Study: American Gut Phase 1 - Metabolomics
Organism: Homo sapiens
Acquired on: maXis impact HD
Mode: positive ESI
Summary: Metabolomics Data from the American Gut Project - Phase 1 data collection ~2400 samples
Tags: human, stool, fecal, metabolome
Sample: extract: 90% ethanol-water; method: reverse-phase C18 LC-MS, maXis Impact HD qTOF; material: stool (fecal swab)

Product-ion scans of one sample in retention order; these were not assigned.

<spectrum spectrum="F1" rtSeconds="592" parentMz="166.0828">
<peak_list>
  <p productMz="83.059" y="0.04"/>
  <p productMz="84.042" y="0.12"/>
  <p productMz="84.064" y="0.04"/>
  <p productMz="124.085" y="1.00"/>
  <p productMz="125.090" y="0.13"/>
  <p productMz="148.085" y="0.07"/>
  <p productMz="149.075" y="0.05"/>
  <p productMz="150.071" y="0.04"/>
</peak_list>
</spectrum>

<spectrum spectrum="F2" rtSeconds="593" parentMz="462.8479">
<peak_list>
  <p productMz="82.944" y="0.53"/>
  <p productMz="90.977" y="0.51"/>
  <p productMz="135.121" y="0.47"/>
  <p productMz="147.019" y="0.47"/>
  <p productMz="151.006" y="0.77"/>
  <p productMz="159.112" y="0.34"/>
  <p productMz="184.886" y="0.43"/>
  <p productMz="187.033" y="0.40"/>
  <p productMz="226.950" y="1.00"/>
  <p productMz="242.283" y="0.30"/>
  <p productMz="247.153" y="0.51"/>
  <p productMz="250.972" y="0.40"/>
  <p productMz="260.927" y="0.30"/>
  <p productMz="284.338" y="0.81"/>
  <p productMz="299.062" y="0.45"/>
  <p productMz="391.961" y="0.30"/>
  <p productMz="393.211" y="0.62"/>
  <p productMz="397.006" y="0.49"/>
  <p productMz="403.254" y="0.40"/>
  <p productMz="460.290" y="0.53"/>
  <p productMz="460.322" y="0.43"/>
</peak_list>
</spectrum>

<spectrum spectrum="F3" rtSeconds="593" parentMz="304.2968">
<peak_list>
  <p productMz="80.947" y="0.10"/>
  <p productMz="91.053" y="0.48"/>
  <p productMz="126.033" y="0.11"/>
  <p productMz="132.985" y="0.11"/>
  <p productMz="133.025" y="0.10"/>
  <p productMz="138.902" y="0.10"/>
  <p productMz="168.037" y="0.42"/>
  <p productMz="188.039" y="0.08"/>
  <p productMz="190.014" y="0.09"/>
  <p productMz="212.232" y="0.38"/>
  <p productMz="228.963" y="0.13"/>
  <p productMz="234.981" y="0.11"/>
  <p productMz="258.006" y="0.07"/>
  <p productMz="284.812" y="0.07"/>
  <p productMz="302.303" y="0.08"/>
  <p productMz="304.299" y="1.00"/>
</peak_list>
</spectrum>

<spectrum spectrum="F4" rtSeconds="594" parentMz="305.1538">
<peak_list>
  <p productMz="87.973" y="0.05"/>
  <p productMz="91.051" y="0.12"/>
  <p productMz="104.009" y="0.06"/>
  <p productMz="107.050" y="0.08"/>
  <p productMz="135.059" y="0.06"/>
  <p productMz="168.032" y="0.05"/>
  <p productMz="170.029" y="0.06"/>
  <p productMz="190.014" y="0.06"/>
  <p productMz="212.236" y="0.19"/>
  <p productMz="213.235" y="0.10"/>
  <p productMz="214.092" y="0.05"/>
  <p productMz="235.103" y="0.09"/>
  <p productMz="258.000" y="0.05"/>
  <p productMz="283.037" y="0.05"/>
  <p productMz="303.131" y="0.13"/>
  <p productMz="305.153" y="1.00"/>
</peak_list>
</spectrum>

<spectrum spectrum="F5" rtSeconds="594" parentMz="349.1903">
<peak_list>
  <p productMz="90.980" y="0.65"/>
  <p productMz="198.010" y="0.51"/>
  <p productMz="220.135" y="0.47"/>
  <p productMz="281.002" y="0.41"/>
  <p productMz="292.121" y="0.59"/>
  <p productMz="347.167" y="1.00"/>
</peak_list>
</spectrum>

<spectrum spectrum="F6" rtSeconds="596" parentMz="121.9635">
<peak_list>
  <p productMz="82.055" y="0.14"/>
  <p productMz="107.061" y="0.09"/>
  <p productMz="121.965" y="1.00"/>
</peak_list>
</spectrum>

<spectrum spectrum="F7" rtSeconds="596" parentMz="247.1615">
<peak_list>
  <p productMz="124.086" y="1.00"/>
  <p productMz="165.108" y="0.11"/>
  <p productMz="166.109" y="0.05"/>
  <p productMz="189.111" y="0.10"/>
  <p productMz="189.158" y="0.06"/>
  <p productMz="192.116" y="0.10"/>
  <p productMz="206.145" y="0.11"/>
  <p productMz="222.987" y="0.05"/>
</peak_list>
</spectrum>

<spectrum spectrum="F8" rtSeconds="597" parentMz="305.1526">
<peak_list>
  <p productMz="91.030" y="0.05"/>
  <p productMz="91.049" y="0.05"/>
  <p productMz="155.962" y="0.02"/>
  <p productMz="168.038" y="0.09"/>
  <p productMz="169.038" y="0.03"/>
  <p productMz="170.027" y="0.12"/>
  <p productMz="172.995" y="0.03"/>
  <p productMz="177.056" y="0.03"/>
  <p productMz="190.025" y="0.13"/>
  <p productMz="195.143" y="0.03"/>
  <p productMz="197.983" y="0.03"/>
  <p productMz="221.027" y="0.03"/>
  <p productMz="236.992" y="0.02"/>
  <p productMz="303.143" y="0.18"/>
  <p productMz="305.156" y="1.00"/>
</peak_list>
</spectrum>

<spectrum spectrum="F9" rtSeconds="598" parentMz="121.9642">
<peak_list>
  <p productMz="91.053" y="0.11"/>
  <p productMz="108.943" y="0.11"/>
  <p productMz="121.964" y="1.00"/>
</peak_list>
</spectrum>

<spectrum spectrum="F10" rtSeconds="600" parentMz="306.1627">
<peak_list>
  <p productMz="80.946" y="0.20"/>
  <p productMz="90.969" y="0.20"/>
  <p productMz="91.058" y="0.31"/>
  <p productMz="95.084" y="0.21"/>
  <p productMz="113.051" y="0.18"/>
  <p productMz="157.133" y="0.21"/>
  <p productMz="168.039" y="0.14"/>
  <p productMz="169.028" y="0.21"/>
  <p productMz="172.080" y="0.22"/>
  <p productMz="175.031" y="0.19"/>
  <p productMz="190.016" y="0.27"/>
  <p productMz="211.005" y="0.21"/>
  <p productMz="212.236" y="0.19"/>
  <p productMz="276.140" y="0.19"/>
  <p productMz="304.297" y="1.00"/>
  <p productMz="306.160" y="0.51"/>
</peak_list>
</spectrum>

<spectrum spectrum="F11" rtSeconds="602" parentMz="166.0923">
<peak_list>
  <p productMz="83.043" y="0.04"/>
  <p productMz="83.059" y="0.11"/>
  <p productMz="84.045" y="0.16"/>
  <p productMz="85.042" y="0.06"/>
  <p productMz="109.060" y="0.04"/>
  <p productMz="121.042" y="0.03"/>
  <p productMz="124.085" y="1.00"/>
  <p productMz="125.072" y="0.05"/>
  <p productMz="147.090" y="0.03"/>
  <p productMz="148.087" y="0.10"/>
  <p productMz="149.074" y="0.06"/>
</peak_list>
</spectrum>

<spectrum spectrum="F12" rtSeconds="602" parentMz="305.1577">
<peak_list>
  <p productMz="91.051" y="0.23"/>
  <p productMz="104.006" y="0.26"/>
  <p productMz="122.016" y="0.17"/>
  <p productMz="123.077" y="0.24"/>
  <p productMz="147.014" y="0.36"/>
  <p productMz="169.032" y="0.20"/>
  <p productMz="170.030" y="0.25"/>
  <p productMz="174.000" y="0.29"/>
  <p productMz="176.064" y="0.38"/>
  <p productMz="177.064" y="0.25"/>
  <p productMz="181.063" y="0.27"/>
  <p productMz="184.084" y="0.24"/>
  <p productMz="190.020" y="0.43"/>
  <p productMz="191.018" y="0.21"/>
  <p productMz="212.231" y="0.27"/>
  <p productMz="253.144" y="0.28"/>
  <p productMz="303.134" y="1.00"/>
  <p productMz="303.193" y="0.26"/>
</peak_list>
</spectrum>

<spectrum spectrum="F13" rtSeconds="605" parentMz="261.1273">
<peak_list>
  <p productMz="90.972" y="0.06"/>
  <p productMz="160.108" y="0.09"/>
  <p productMz="192.898" y="0.04"/>
  <p productMz="202.076" y="0.04"/>
  <p productMz="257.301" y="0.04"/>
  <p productMz="259.151" y="0.04"/>
  <p productMz="261.129" y="1.00"/>
</peak_list>
</spectrum>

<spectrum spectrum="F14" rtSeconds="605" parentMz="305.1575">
<peak_list>
  <p productMz="91.052" y="0.08"/>
  <p productMz="98.057" y="0.06"/>
  <p productMz="101.070" y="0.07"/>
  <p productMz="102.073" y="0.07"/>
  <p productMz="105.002" y="0.10"/>
  <p productMz="106.005" y="0.05"/>
  <p productMz="113.057" y="0.08"/>
  <p productMz="122.072" y="0.08"/>
  <p productMz="147.008" y="0.07"/>
  <p productMz="155.960" y="0.13"/>
  <p productMz="168.008" y="0.07"/>
  <p productMz="168.036" y="0.14"/>
  <p productMz="169.041" y="0.08"/>
  <p productMz="190.017" y="0.20"/>
  <p productMz="191.008" y="0.05"/>
  <p productMz="212.237" y="0.22"/>
  <p productMz="214.240" y="0.10"/>
  <p productMz="236.991" y="0.06"/>
  <p productMz="290.143" y="0.11"/>
  <p productMz="303.141" y="0.17"/>
  <p productMz="303.174" y="0.06"/>
  <p productMz="305.156" y="1.00"/>
</peak_list>
</spectrum>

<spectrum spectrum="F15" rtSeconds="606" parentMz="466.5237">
<peak_list>
  <p productMz="80.947" y="0.61"/>
  <p productMz="133.071" y="0.55"/>
  <p productMz="133.096" y="0.50"/>
  <p productMz="149.069" y="0.95"/>
  <p productMz="158.962" y="0.57"/>
  <p productMz="159.968" y="1.00"/>
  <p productMz="171.135" y="0.57"/>
  <p productMz="186.223" y="0.57"/>
  <p productMz="195.952" y="0.61"/>
  <p productMz="220.177" y="0.66"/>
  <p productMz="226.949" y="0.59"/>
  <p productMz="227.952" y="0.77"/>
  <p productMz="239.153" y="0.50"/>
  <p productMz="258.009" y="0.68"/>
  <p productMz="276.035" y="0.64"/>
  <p productMz="287.165" y="0.57"/>
  <p productMz="333.027" y="0.66"/>
  <p productMz="352.796" y="0.80"/>
  <p productMz="396.977" y="0.91"/>
  <p productMz="405.782" y="1.00"/>
  <p productMz="407.215" y="0.57"/>
  <p productMz="464.753" y="0.73"/>
</peak_list>
</spectrum>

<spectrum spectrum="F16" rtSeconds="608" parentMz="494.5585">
<peak_list>
  <p productMz="83.046" y="0.05"/>
  <p productMz="90.975" y="0.09"/>
  <p productMz="158.964" y="0.06"/>
  <p productMz="175.145" y="0.06"/>
  <p productMz="226.952" y="0.09"/>
  <p productMz="250.996" y="0.05"/>
  <p productMz="252.870" y="0.04"/>
  <p productMz="254.888" y="0.06"/>
  <p productMz="343.041" y="0.04"/>
  <p productMz="346.700" y="0.07"/>
  <p productMz="399.762" y="0.05"/>
  <p productMz="404.998" y="0.05"/>
  <p productMz="438.505" y="0.08"/>
  <p productMz="472.308" y="0.04"/>
  <p productMz="475.016" y="0.05"/>
  <p productMz="491.016" y="0.04"/>
  <p productMz="491.306" y="0.05"/>
  <p productMz="491.423" y="0.04"/>
  <p productMz="492.248" y="0.05"/>
  <p productMz="492.285" y="0.04"/>
  <p productMz="494.565" y="1.00"/>
</peak_list>
</spectrum>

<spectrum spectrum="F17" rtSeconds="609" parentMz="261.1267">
<peak_list>
  <p productMz="90.980" y="0.12"/>
  <p productMz="126.028" y="0.07"/>
  <p productMz="148.007" y="0.06"/>
  <p productMz="240.279" y="0.09"/>
  <p productMz="261.131" y="1.00"/>
</peak_list>
</spectrum>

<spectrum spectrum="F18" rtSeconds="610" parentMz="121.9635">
<peak_list>
  <p productMz="80.940" y="0.06"/>
  <p productMz="121.964" y="1.00"/>
</peak_list>
</spectrum>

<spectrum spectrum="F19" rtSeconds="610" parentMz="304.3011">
<peak_list>
  <p productMz="82.945" y="0.15"/>
  <p productMz="91.055" y="0.22"/>
  <p productMz="95.062" y="0.18"/>
  <p productMz="103.992" y="0.24"/>
  <p productMz="147.016" y="0.31"/>
  <p productMz="168.002" y="0.16"/>
  <p productMz="168.035" y="0.45"/>
  <p productMz="190.019" y="0.80"/>
  <p productMz="198.090" y="0.15"/>
  <p productMz="212.236" y="0.13"/>
  <p productMz="244.077" y="0.19"/>
  <p productMz="258.009" y="0.16"/>
  <p productMz="278.181" y="0.18"/>
  <p productMz="284.291" y="0.15"/>
  <p productMz="302.313" y="0.16"/>
  <p productMz="304.303" y="1.00"/>
</peak_list>
</spectrum>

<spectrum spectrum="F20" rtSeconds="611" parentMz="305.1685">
<peak_list>
  <p productMz="91.055" y="0.48"/>
  <p productMz="113.057" y="0.37"/>
  <p productMz="147.012" y="0.72"/>
  <p productMz="170.031" y="0.48"/>
  <p productMz="190.021" y="1.00"/>
  <p productMz="212.232" y="0.67"/>
  <p productMz="236.968" y="0.37"/>
  <p productMz="244.127" y="0.48"/>
  <p productMz="255.143" y="0.46"/>
  <p productMz="258.001" y="0.67"/>
  <p productMz="260.898" y="0.52"/>
  <p productMz="266.192" y="0.80"/>
  <p productMz="289.131" y="0.80"/>
  <p productMz="303.145" y="0.98"/>
</peak_list>
</spectrum>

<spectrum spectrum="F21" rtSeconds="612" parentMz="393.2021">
<peak_list>
  <p productMz="90.975" y="0.14"/>
  <p productMz="168.037" y="0.08"/>
  <p productMz="190.018" y="0.08"/>
  <p productMz="191.023" y="0.13"/>
  <p productMz="198.020" y="0.05"/>
  <p productMz="226.950" y="0.22"/>
  <p productMz="390.370" y="0.08"/>
  <p productMz="391.218" y="0.08"/>
  <p productMz="393.207" y="1.00"/>
</peak_list>
</spectrum>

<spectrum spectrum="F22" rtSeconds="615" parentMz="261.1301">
<peak_list>
  <p productMz="90.976" y="0.08"/>
  <p productMz="126.025" y="0.04"/>
  <p productMz="138.097" y="0.04"/>
  <p productMz="158.965" y="0.04"/>
  <p productMz="162.059" y="0.06"/>
  <p productMz="177.117" y="0.03"/>
  <p productMz="195.972" y="0.03"/>
  <p productMz="258.285" y="0.05"/>
  <p productMz="261.129" y="1.00"/>
</peak_list>
</spectrum>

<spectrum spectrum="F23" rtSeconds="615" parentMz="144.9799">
<peak_list>
  <p productMz="121.965" y="1.00"/>
  <p productMz="123.867" y="0.01"/>
  <p productMz="123.967" y="0.02"/>
  <p productMz="131.960" y="0.24"/>
  <p productMz="133.958" y="0.01"/>
  <p productMz="144.980" y="0.29"/>
</peak_list>
</spectrum>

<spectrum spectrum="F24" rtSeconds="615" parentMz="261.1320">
<peak_list>
  <p productMz="90.975" y="0.10"/>
  <p productMz="121.965" y="0.03"/>
  <p productMz="126.002" y="0.05"/>
  <p productMz="126.025" y="0.15"/>
  <p productMz="156.008" y="0.03"/>
  <p productMz="158.967" y="0.04"/>
  <p productMz="190.894" y="0.04"/>
  <p productMz="214.961" y="0.03"/>
  <p productMz="228.898" y="0.03"/>
  <p productMz="261.131" y="1.00"/>
</peak_list>
</spectrum>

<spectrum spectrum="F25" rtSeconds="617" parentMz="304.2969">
<peak_list>
  <p productMz="90.978" y="0.06"/>
  <p productMz="91.052" y="0.09"/>
  <p productMz="104.010" y="0.06"/>
  <p productMz="147.011" y="0.06"/>
  <p productMz="155.964" y="0.09"/>
  <p productMz="168.039" y="0.07"/>
  <p productMz="180.778" y="0.08"/>
  <p productMz="190.018" y="0.23"/>
  <p productMz="194.157" y="0.07"/>
  <p productMz="212.233" y="0.06"/>
  <p productMz="213.238" y="0.11"/>
  <p productMz="215.006" y="0.06"/>
  <p productMz="231.041" y="0.04"/>
  <p productMz="234.019" y="0.06"/>
  <p productMz="237.066" y="0.08"/>
  <p productMz="246.103" y="0.08"/>
  <p productMz="260.161" y="0.04"/>
  <p productMz="302.300" y="0.11"/>
  <p productMz="304.299" y="1.00"/>
</peak_list>
</spectrum>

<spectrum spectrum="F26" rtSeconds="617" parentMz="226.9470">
<peak_list>
  <p productMz="74.937" y="0.04"/>
  <p productMz="90.975" y="1.00"/>
  <p productMz="91.983" y="0.04"/>
  <p productMz="158.962" y="0.41"/>
  <p productMz="184.201" y="0.05"/>
</peak_list>
</spectrum>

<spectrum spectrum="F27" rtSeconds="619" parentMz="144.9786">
<peak_list>
  <p productMz="103.956" y="0.02"/>
  <p productMz="121.965" y="1.00"/>
  <p productMz="123.969" y="0.01"/>
  <p productMz="131.961" y="0.31"/>
  <p productMz="133.959" y="0.02"/>
  <p productMz="144.980" y="0.39"/>
</peak_list>
</spectrum>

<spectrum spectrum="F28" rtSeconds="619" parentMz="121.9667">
<peak_list>
  <p productMz="121.965" y="1.00"/>
  <p productMz="122.068" y="0.28"/>
  <p productMz="122.093" y="0.20"/>
</peak_list>
</spectrum>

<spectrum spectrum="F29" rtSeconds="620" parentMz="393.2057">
<peak_list>
  <p productMz="90.976" y="0.14"/>
  <p productMz="155.961" y="0.07"/>
  <p productMz="158.960" y="0.08"/>
  <p productMz="165.023" y="0.10"/>
  <p productMz="168.035" y="0.06"/>
  <p productMz="191.008" y="0.12"/>
  <p productMz="226.950" y="0.14"/>
  <p productMz="273.069" y="0.07"/>
  <p productMz="303.191" y="0.05"/>
  <p productMz="388.227" y="0.08"/>
  <p productMz="391.182" y="0.05"/>
  <p productMz="391.299" y="0.05"/>
  <p productMz="393.206" y="1.00"/>
</peak_list>
</spectrum>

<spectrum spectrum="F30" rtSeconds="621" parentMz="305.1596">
<peak_list>
  <p productMz="87.976" y="0.49"/>
  <p productMz="91.045" y="0.25"/>
  <p productMz="151.011" y="0.28"/>
  <p productMz="170.022" y="0.24"/>
  <p productMz="171.035" y="0.24"/>
  <p productMz="213.235" y="0.32"/>
  <p productMz="237.991" y="0.25"/>
  <p productMz="246.128" y="0.20"/>
  <p productMz="303.141" y="1.00"/>
</peak_list>
</spectrum>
